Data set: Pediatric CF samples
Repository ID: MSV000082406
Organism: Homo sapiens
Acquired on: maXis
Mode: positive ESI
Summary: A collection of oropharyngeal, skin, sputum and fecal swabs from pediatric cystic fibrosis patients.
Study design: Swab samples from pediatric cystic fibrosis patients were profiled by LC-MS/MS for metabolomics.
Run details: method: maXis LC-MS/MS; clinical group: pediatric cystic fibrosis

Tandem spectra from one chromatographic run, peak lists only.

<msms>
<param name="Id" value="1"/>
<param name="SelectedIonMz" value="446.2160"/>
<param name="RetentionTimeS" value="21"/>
<MZ>86.0912 87.0958 105.0288 112.0839 129.1007 130.0925 132.0979 133.1012 149.0557 215.0142 219.0114 233.0746 269.1074 337.1035 338.1084 389.1672</MZ>
<rel_int>57 2 2 3 2 3 100 8 15 2 4 4 2 13 6 2</rel_int>
</msms>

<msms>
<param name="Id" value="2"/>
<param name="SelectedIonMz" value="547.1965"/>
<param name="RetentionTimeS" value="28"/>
<MZ>204.1358 233.0760 337.1024 338.1036</MZ>
<rel_int>5 15 100 29</rel_int>
</msms>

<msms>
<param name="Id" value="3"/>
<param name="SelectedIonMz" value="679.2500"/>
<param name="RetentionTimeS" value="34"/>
<MZ>337.1020 338.1060 339.1089 365.1335 366.1373</MZ>
<rel_int>43 9 2 100 22</rel_int>
</msms>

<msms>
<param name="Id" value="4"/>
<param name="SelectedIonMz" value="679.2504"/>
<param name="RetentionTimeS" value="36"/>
<MZ>337.1028 338.1035 365.1338 366.1359 367.1393</MZ>
<rel_int>41 9 100 20 5</rel_int>
</msms>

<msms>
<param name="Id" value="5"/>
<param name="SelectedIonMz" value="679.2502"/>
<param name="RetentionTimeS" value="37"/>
<MZ>243.0947 337.1019 338.1053 365.1343 366.1356 367.1403</MZ>
<rel_int>2 49 9 100 28 4</rel_int>
</msms>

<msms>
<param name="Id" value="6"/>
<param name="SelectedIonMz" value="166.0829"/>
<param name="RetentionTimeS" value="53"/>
<MZ>77.0338 79.0484 91.0490 93.0589 102.0442 103.0485 104.0548 119.0667 120.0762 121.0797</MZ>
<rel_int>12 5 23 4 6 100 10 8 34 9</rel_int>
</msms>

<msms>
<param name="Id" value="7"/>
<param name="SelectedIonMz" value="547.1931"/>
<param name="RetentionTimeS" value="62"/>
<MZ>116.0640 135.0737 149.0527 197.1188 233.0760 234.0712 274.9827 285.0219 287.0431 300.9914 305.1093 306.8531 337.1023 338.1096 339.1087 360.8416 366.9111 369.0351 380.8233 387.0499 400.0565 433.7440</MZ>
<rel_int>4 4 9 6 19 4 4 5 6 4 4 4 100 15 3 4 5 3 4 5 4 3</rel_int>
</msms>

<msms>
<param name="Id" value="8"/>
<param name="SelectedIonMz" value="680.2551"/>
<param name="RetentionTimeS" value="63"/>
<MZ>337.1035 338.1058 365.1343 366.1383 367.1422</MZ>
<rel_int>38 14 100 22 2</rel_int>
</msms>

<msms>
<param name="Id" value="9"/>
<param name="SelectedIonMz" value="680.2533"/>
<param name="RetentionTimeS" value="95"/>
<MZ>337.1026 338.1087 365.1336 366.1365 367.1398</MZ>
<rel_int>53 7 100 23 7</rel_int>
</msms>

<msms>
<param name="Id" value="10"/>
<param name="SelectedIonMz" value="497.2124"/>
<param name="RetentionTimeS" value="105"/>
<MZ>107.0788 143.0755 157.0790 160.9959 176.0747 183.0978 185.0743 239.0168 261.1191 282.9064 286.8712 295.0821 326.9279 336.1366 337.1017 338.1122 364.8984 383.0713 389.0442 453.9406</MZ>
<rel_int>5 5 4 6 6 12 5 4 5 10 5 5 4 5 100 11 4 5 5 5</rel_int>
</msms>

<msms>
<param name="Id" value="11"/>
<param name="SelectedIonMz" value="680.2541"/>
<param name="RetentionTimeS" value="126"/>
<MZ>243.0933 337.1015 338.1052 365.1336 366.1360</MZ>
<rel_int>2 42 9 100 25</rel_int>
</msms>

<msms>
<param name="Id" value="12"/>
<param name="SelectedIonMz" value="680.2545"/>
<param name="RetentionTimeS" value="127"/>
<MZ>337.1025 338.1084 339.1057 365.1328 366.1376 367.1452</MZ>
<rel_int>47 10 3 100 19 2</rel_int>
</msms>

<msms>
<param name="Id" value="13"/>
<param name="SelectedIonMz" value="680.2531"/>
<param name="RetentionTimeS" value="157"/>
<MZ>337.1025 338.1057 339.1136 365.1341 366.1372 367.1337</MZ>
<rel_int>45 12 3 100 30 4</rel_int>
</msms>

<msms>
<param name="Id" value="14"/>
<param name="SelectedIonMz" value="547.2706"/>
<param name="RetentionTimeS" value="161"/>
<MZ>86.1014 101.0653 105.0275 129.0654 148.1243 149.0655 173.0912 173.1239 212.1030 215.1437 225.0560 226.1533 228.9142 231.1114 233.0745 234.0851 236.0984 240.1037 241.0764 242.1508 259.0919 260.1123 284.1207 311.1410 329.1467 330.1474 337.1011 338.1018 353.1127 354.1717 365.1394 369.8561 403.4623 412.6860 438.7262 460.2479</MZ>
<rel_int>5 12 4 4 5 5 4 26 6 4 5 4 4 4 15 5 4 3 4 3 4 4 4 4 12 7 100 14 4 6 4 5 5 5 4 4</rel_int>
</msms>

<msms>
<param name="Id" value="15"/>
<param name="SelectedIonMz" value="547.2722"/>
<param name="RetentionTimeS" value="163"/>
<MZ>84.0359 110.0666 149.0570 183.1191 189.0800 200.1363 226.0902 233.0755 235.9859 243.1266 276.1674 311.1399 317.1459 322.0895 330.0701 330.1621 337.1011 338.1014 339.1042 350.9692 355.1970 359.0403 363.1404 365.1331 371.1267 383.0415 394.0734 395.2843 396.0694 396.2252 404.1082 407.0546 427.8385 443.6992 487.1806 502.9737</MZ>
<rel_int>6 5 4 5 4 6 5 13 4 4 5 4 4 5 5 4 100 24 14 5 6 5 5 6 4 5 4 4 4 4 4 5 5 7 6 6</rel_int>
</msms>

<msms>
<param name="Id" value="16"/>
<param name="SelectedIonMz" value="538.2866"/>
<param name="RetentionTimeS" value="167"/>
<MZ>143.1176 155.0622 171.1093 184.1510 201.0912 201.1226 212.0963 225.1065 227.1177 227.1472 242.1125 242.1484 294.1955 322.1769 337.1003 337.1971 338.1072 338.1812 365.1369 368.4275 372.0960 391.6935 394.7035 418.1620 420.0797 426.1092 433.0452 444.7231 445.7251 463.0956 483.2447 483.7535 495.1620 499.7625 521.2014 521.9621</MZ>
<rel_int>7 3 7 4 4 4 3 31 6 3 4 5 6 5 100 4 31 4 8 4 4 3 4 3 4 4 3 4 4 3 3 4 6 4 4 4</rel_int>
</msms>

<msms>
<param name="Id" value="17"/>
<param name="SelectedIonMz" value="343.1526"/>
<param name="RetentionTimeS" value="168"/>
<MZ>77.0314 97.0732 98.0176 99.0388 105.0298 106.0334 107.0544 110.0670 111.0790 119.0460 122.0655 129.1005 139.1405 148.0452 148.0851 153.0995 157.1037 163.0704 164.0810 183.1246 187.0695 193.0706 195.1089 229.0605 242.0845 245.0285 249.1631 252.1199 261.1480 272.1197 280.1664 283.0084 290.0414 293.0399 315.2345 341.1307</MZ>
<rel_int>6 4 9 5 100 16 4 14 4 6 4 11 5 7 6 6 6 23 5 7 4 5 5 5 5 4 6 4 5 5 6 4 4 4 5 4</rel_int>
</msms>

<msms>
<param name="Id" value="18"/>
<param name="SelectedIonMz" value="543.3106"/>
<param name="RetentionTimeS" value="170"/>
<MZ>84.0737 116.0652 120.0758 129.0973 130.0795 130.1021 145.0947 147.1085 149.0507 167.0755 197.1238 217.0836 225.1233 229.1125 229.1507 230.1425 232.1023 248.1574 249.1625 268.1597 283.1475 284.1411 296.1440 301.1803 319.1990 337.1036 339.1175 351.1992 362.1725 365.1376 369.2085 370.1196 432.2954 454.0867 490.2586 543.3110</MZ>
<rel_int>12 7 9 42 10 7 11 18 12 9 16 9 10 7 7 26 7 37 7 7 8 9 12 8 9 38 7 10 7 9 9 8 8 7 7 100</rel_int>
</msms>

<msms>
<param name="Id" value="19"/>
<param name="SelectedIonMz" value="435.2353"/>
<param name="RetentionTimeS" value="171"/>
<MZ>84.0771 120.0777 129.0984 140.0658 143.1138 147.1083 166.0493 168.0623 169.0914 171.1042 183.1445 185.0901 187.0676 201.0900 201.1220 203.0988 204.1039 211.1418 215.1402 223.0915 225.1035 226.1573 231.0950 233.0781 244.1658 265.1209 278.1282 285.1812 296.1544 302.1384 325.1874 341.1734 351.1965 358.2055 396.2227 435.2306</MZ>
<rel_int>11 9 8 20 42 11 32 8 7 11 20 15 13 8 9 100 20 27 9 9 16 19 50 8 49 26 8 7 7 9 46 10 10 31 9 9</rel_int>
</msms>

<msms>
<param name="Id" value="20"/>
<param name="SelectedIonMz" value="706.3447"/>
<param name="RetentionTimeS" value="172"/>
<MZ>99.0362 110.0684 139.0824 143.1152 185.0883 186.1065 189.0809 203.1019 220.0719 243.1075 249.0916 262.1516 267.0952 268.1256 270.1800 325.2579 340.1664 365.1334 366.1364 367.1394 415.1654 416.1781 418.1754 433.1617 451.1822 452.1992 453.1774 454.9291 471.1649 472.2551 522.2206 523.2285 540.2969 541.6276 580.2915 703.3402</MZ>
<rel_int>3 3 3 3 4 3 3 4 3 3 3 3 3 4 4 3 3 100 21 4 5 3 3 5 37 6 4 3 3 3 5 3 3 3 3 4</rel_int>
</msms>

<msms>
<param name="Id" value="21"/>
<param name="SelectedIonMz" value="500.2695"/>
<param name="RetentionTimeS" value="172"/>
<MZ>84.0763 102.0512 129.0615 129.0982 132.1013 139.0817 141.0590 155.0784 159.0758 187.0683 187.1050 195.1098 197.1236 205.0910 222.1208 223.1062 240.1312 241.1234 243.1317 244.0919 258.1449 261.1442 268.1211 270.1410 277.0821 286.1335 287.1408 323.1631 337.1031 341.1782 351.1642 352.1619 369.1753 370.1812 387.1937 500.2695</MZ>
<rel_int>28 8 11 92 7 11 11 9 11 9 8 30 40 17 30 8 100 7 30 16 12 9 9 8 8 13 12 10 10 12 24 11 83 10 11 38</rel_int>
</msms>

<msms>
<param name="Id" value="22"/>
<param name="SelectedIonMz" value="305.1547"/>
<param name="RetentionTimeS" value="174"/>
<MZ>84.0740 91.0511 95.0656 103.0525 110.0689 112.0671 119.0578 124.0519 125.0928 129.1017 132.0450 134.0102 142.0573 146.0561 148.0947 155.0584 155.0851 161.0182 164.0832 176.8996 185.0598 191.0157 194.0913 200.0888 203.0666 209.0465 213.0378 215.0182 219.1004 225.0954 267.1217 268.1776 272.0382 274.1021 278.1167 305.1554</MZ>
<rel_int>7 10 8 9 6 9 6 11 15 12 15 7 14 7 7 9 11 8 11 8 7 7 6 8 11 10 6 10 7 6 7 7 10 7 7 100</rel_int>
</msms>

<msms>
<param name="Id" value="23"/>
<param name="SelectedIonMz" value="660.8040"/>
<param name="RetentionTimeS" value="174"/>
<MZ>172.1217 203.0792 215.1412 226.1127 242.1100 244.1308 273.1546 276.1532 347.1885 366.1786 388.0984 416.1750 417.1751 423.9995 433.1234 436.2085 463.6705 473.2242 475.2242 487.1689 501.7343 503.0657 507.7255 523.7372 525.5852 535.5997 550.0767 567.3198 606.6804 629.3174 646.3430 651.7972 652.3032 652.3455 658.3068 660.7998</MZ>
<rel_int>7 8 8 16 7 15 11 7 8 7 11 22 14 7 9 8 7 16 12 10 8 8 7 8 8 9 7 7 7 7 7 8 7 7 16 100</rel_int>
</msms>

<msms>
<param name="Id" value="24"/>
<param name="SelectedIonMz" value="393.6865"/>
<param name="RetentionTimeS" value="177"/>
<MZ>84.0815 129.0620 129.0976 130.0765 130.0976 132.0945 136.0707 147.1096 149.0206 166.0635 166.0802 171.0738 185.0873 186.1210 189.0828 197.1046 197.1233 199.0689 215.1334 217.0764 221.1197 230.1474 233.0796 246.1212 251.0971 273.0213 276.1254 294.1425 295.1463 302.1600 303.0795 303.6779 343.2327 371.1980 371.2319 392.1827</MZ>
<rel_int>23 45 62 27 21 30 52 21 23 22 26 26 24 36 49 25 29 28 26 51 21 35 30 21 100 22 21 41 22 26 20 25 22 30 21 33</rel_int>
</msms>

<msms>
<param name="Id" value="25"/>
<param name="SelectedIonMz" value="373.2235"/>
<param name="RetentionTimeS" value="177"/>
<MZ>86.0419 88.0340 114.0473 129.0978 130.1001 139.0820 141.0990 142.9383 148.0547 149.0567 156.0980 171.0406 183.0721 185.1238 195.0765 195.1103 200.1846 201.1192 215.1362 224.1695 226.0561 226.1539 233.1053 240.1349 241.1319 243.1734 248.1648 257.0375 258.1448 260.1964 277.1317 328.1494 354.1872 355.1168 360.1959 371.2220</MZ>
<rel_int>8 15 8 100 9 7 13 11 10 27 13 7 9 10 8 8 7 41 14 9 7 8 7 21 12 12 8 8 9 30 8 7 8 7 7 12</rel_int>
</msms>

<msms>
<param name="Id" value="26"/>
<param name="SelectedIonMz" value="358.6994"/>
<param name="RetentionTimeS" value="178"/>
<MZ>84.0374 84.0734 86.0902 99.0455 105.0288 105.9718 106.0301 110.0651 116.0696 120.0803 131.0779 147.1139 155.0776 156.0765 158.0997 163.0728 179.1270 181.0477 183.0892 187.0559 197.1249 213.0620 213.0810 215.1375 221.0685 237.0731 244.1341 247.1384 252.1460 256.1192 257.1291 259.1334 329.2083 331.2045 353.2299 357.1846</MZ>
<rel_int>6 5 7 5 66 5 10 17 6 5 5 8 5 5 5 100 5 7 6 5 6 5 6 8 5 8 6 11 8 5 5 5 7 5 9 8</rel_int>
</msms>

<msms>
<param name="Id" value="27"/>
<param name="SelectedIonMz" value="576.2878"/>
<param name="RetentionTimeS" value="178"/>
<MZ>113.0724 115.0345 139.0338 147.1123 152.0362 187.1046 226.1536 231.1713 233.0808 234.1395 261.1028 265.1392 265.1545 273.1302 281.0929 291.0911 326.1958 337.1011 338.1061 345.6799 348.1649 365.1348 366.1395 381.2421 389.1080 394.1724 448.1562 457.2143 471.7416 475.6655 491.2778 501.1082 508.2449 526.7747 556.7965 576.2846</MZ>
<rel_int>8 9 9 8 8 14 12 8 8 14 25 10 11 8 9 8 8 100 13 11 20 93 20 8 8 9 8 10 8 9 8 8 9 11 8 82</rel_int>
</msms>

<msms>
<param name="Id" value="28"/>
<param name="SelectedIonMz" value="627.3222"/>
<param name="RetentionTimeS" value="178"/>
<MZ>123.0428 129.0983 203.0214 215.1412 227.1510 229.1564 230.1068 233.1183 283.1605 308.1138 315.1473 323.1451 337.1041 351.1654 364.1435 365.1331 369.1437 369.1815 397.2390 443.1961 448.7542 449.7112 455.6859 457.2567 473.1916 479.2258 483.2125 483.2452 498.2380 554.3037 561.2877 562.2767 567.7694 624.2845 624.7085 627.3250</MZ>
<rel_int>12 23 12 10 11 20 13 11 15 13 11 14 33 11 15 30 10 13 11 15 12 12 11 11 12 10 11 13 11 11 26 12 13 20 12 100</rel_int>
</msms>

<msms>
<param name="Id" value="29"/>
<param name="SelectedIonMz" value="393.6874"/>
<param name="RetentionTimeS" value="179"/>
<MZ>120.0784 121.0362 129.0968 130.0824 136.0657 147.1089 166.0912 167.0785 173.0500 186.0784 188.1177 203.1257 212.0934 224.0565 227.0937 229.1261 235.0895 245.1102 249.0629 251.1087 255.1799 283.1466 285.1100 294.1467 295.1346 303.1897 307.6683 311.2729 316.1506 326.6759 335.1576 347.1665 351.1740 353.6867 370.1207 392.1756</MZ>
<rel_int>83 37 43 100 62 39 35 35 35 37 35 51 51 39 40 34 36 64 38 40 34 51 50 92 34 36 37 41 69 38 41 47 37 34 34 49</rel_int>
</msms>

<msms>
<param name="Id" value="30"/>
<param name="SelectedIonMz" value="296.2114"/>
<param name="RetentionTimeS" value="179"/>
<MZ>82.0023 84.0690 91.0486 105.0303 119.0490 124.0105 129.0997 136.0720 136.1534 137.0708 137.1272 149.0585 153.1400 155.1165 156.1351 158.0553 167.0498 168.9751 174.1421 175.0899 181.0498 181.1024 184.0682 185.0756 199.1021 201.1182 210.9864 215.0166 242.9909 243.0863 254.1585 267.0574 273.0807 274.1050 274.2050 281.1297</MZ>
<rel_int>6 7 6 6 18 6 6 100 7 20 7 6 7 9 6 7 6 6 9 6 9 7 6 6 6 8 6 8 9 7 6 9 8 6 8 7</rel_int>
</msms>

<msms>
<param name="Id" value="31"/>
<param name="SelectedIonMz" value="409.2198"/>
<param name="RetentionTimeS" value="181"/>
<MZ>84.0610 105.0289 120.0778 129.1030 131.0480 136.0754 147.1079 149.0538 165.0467 165.0883 166.0899 174.1041 184.0333 185.0784 187.0534 188.0695 195.0771 201.1202 213.1170 229.1506 251.0798 251.1161 256.1033 263.0958 269.1206 277.0897 286.1444 313.1455 315.1662 323.1459 357.1848 365.1603 371.1174 381.2414 391.1872 407.1949</MZ>
<rel_int>13 17 33 19 13 22 12 16 13 13 13 14 12 16 20 13 12 30 17 17 12 13 14 17 18 13 14 17 16 18 23 21 18 15 100 32</rel_int>
</msms>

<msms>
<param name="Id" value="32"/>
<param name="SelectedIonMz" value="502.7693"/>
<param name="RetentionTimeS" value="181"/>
<MZ>110.0678 129.0947 130.0996 136.0732 143.0891 143.1176 187.1064 196.0750 199.1466 200.0992 201.0862 203.0990 218.1103 229.1442 242.1519 243.1305 244.1449 255.1104 277.0998 302.6708 313.1842 317.0840 351.0894 354.1780 366.1685 372.1868 378.8354 382.1832 386.1997 391.2068 392.1402 399.7090 402.2312 406.1762 500.2762 501.1553</MZ>
<rel_int>4 5 4 5 4 4 8 4 5 4 7 4 5 4 6 8 4 12 4 7 5 4 4 4 4 5 4 4 5 5 4 8 4 4 4 100</rel_int>
</msms>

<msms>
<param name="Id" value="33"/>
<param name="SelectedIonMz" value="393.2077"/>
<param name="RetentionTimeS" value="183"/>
<MZ>83.0414 86.0923 98.9510 99.0604 124.0808 126.0524 128.0793 129.1000 132.0962 143.1170 157.1338 167.0593 176.0018 181.0938 187.0768 195.0435 204.0901 209.0809 216.0894 217.1196 221.1087 229.1384 237.0899 257.1761 263.9871 264.1229 274.0302 281.1219 306.1411 308.8334 311.0212 316.1090 328.1436 348.1460 390.2262 393.2085</MZ>
<rel_int>8 7 6 8 12 6 6 18 9 9 7 7 7 9 8 7 8 11 6 6 7 9 7 7 8 6 7 11 8 9 7 7 8 8 7 100</rel_int>
</msms>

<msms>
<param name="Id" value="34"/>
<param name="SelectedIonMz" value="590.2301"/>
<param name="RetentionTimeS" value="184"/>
<MZ>86.0899 116.0634 116.1042 129.1026 141.1233 158.0416 158.1144 159.1171 181.0595 187.1074 187.1398 201.1248 203.0627 212.0773 215.1372 226.1147 228.1321 231.0556 235.1175 242.1510 243.1376 251.1233 273.0678 337.1028 360.1002 362.0738 365.1340 395.2223 398.2833 416.3024 431.7253 434.2993 437.1590 503.5342 533.6147 573.4020</MZ>
<rel_int>15 25 37 10 10 24 100 15 9 9 10 34 17 10 11 11 10 15 9 13 21 33 21 47 11 10 12 11 13 14 10 13 13 15 10 16</rel_int>
</msms>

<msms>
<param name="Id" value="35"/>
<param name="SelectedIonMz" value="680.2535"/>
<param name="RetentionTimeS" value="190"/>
<MZ>337.1036 338.1059 339.1119 365.1335 366.1371 367.1376</MZ>
<rel_int>38 10 2 100 22 4</rel_int>
</msms>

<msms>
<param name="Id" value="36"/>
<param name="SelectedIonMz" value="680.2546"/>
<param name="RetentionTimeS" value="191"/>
<MZ>337.1023 338.1064 365.1336 366.1371 367.1429</MZ>
<rel_int>51 9 100 21 4</rel_int>
</msms>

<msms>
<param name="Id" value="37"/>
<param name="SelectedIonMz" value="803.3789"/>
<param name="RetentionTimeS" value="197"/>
<MZ>242.1086 280.1659 282.1036 337.0986 337.1898 355.2032 357.1403 371.1266 389.1330 397.2479 407.1980 415.2525 422.1630 424.2151 442.2193 454.2664 472.2672 521.2372 541.2990 555.1930 559.3143 571.2280 573.2200 581.2786 640.2867 641.2870 650.2720 651.2797 658.3073 659.3199 668.2838 669.2886 686.2972 687.3007 767.3531 803.3790</MZ>
<rel_int>11 10 13 13 15 12 16 13 13 15 12 62 13 20 31 18 27 18 12 33 24 10 52 10 18 11 19 12 31 17 80 29 61 27 15 100</rel_int>
</msms>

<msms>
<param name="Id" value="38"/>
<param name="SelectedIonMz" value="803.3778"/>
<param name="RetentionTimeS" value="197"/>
<MZ>185.0903 214.1134 224.1017 242.1108 243.1300 245.0789 280.1599 311.1344 329.1449 332.1071 355.1942 371.1221 389.1285 396.2191 397.2407 415.2537 416.2537 424.2081 440.1813 442.2299 472.2764 486.1832 537.1957 555.2029 559.3082 573.2089 640.2939 641.2936 650.2747 658.3024 668.2819 669.2939 686.2951 687.3025 785.3615 803.3776</MZ>
<rel_int>13 9 10 21 11 9 14 16 14 12 15 10 12 13 11 100 28 23 10 16 21 17 16 43 32 14 21 13 17 14 65 25 61 12 13 51</rel_int>
</msms>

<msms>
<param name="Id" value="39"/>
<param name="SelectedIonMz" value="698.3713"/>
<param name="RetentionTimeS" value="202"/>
<MZ>91.0501 127.0840 155.0768 169.1290 195.1196 197.1239 212.1317 217.0779 243.1360 247.1257 252.1304 253.1313 266.1844 270.1111 284.1600 294.1862 323.2031 324.2084 339.1958 351.1972 353.1833 363.1976 381.1192 381.2142 420.2238 421.7299 438.2433 447.9237 458.2218 544.2920 549.2578 567.2674 568.2748 641.3513 696.4019 698.3690</MZ>
<rel_int>12 44 73 29 12 12 12 29 30 11 76 34 13 12 19 12 46 25 12 49 27 12 14 22 14 12 38 12 16 17 21 18 25 36 18 100</rel_int>
</msms>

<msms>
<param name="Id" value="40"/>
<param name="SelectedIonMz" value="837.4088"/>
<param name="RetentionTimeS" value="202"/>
<MZ>201.1171 215.1337 216.0914 259.1353 268.1377 270.1037 270.1334 277.1774 306.1413 337.1059 355.2148 386.2140 416.1681 425.1957 441.1827 464.1872 474.2143 498.2326 501.7167 504.2711 515.1439 515.2473 520.1164 534.2382 577.1973 580.2699 612.3077 623.2759 638.2764 655.2938 669.9276 672.3240 776.3848 794.4107 795.4016 837.4170</MZ>
<rel_int>11 16 10 18 11 22 10 11 11 10 10 10 14 10 13 12 11 11 12 12 11 10 10 15 10 11 10 10 41 17 11 20 12 13 10 100</rel_int>
</msms>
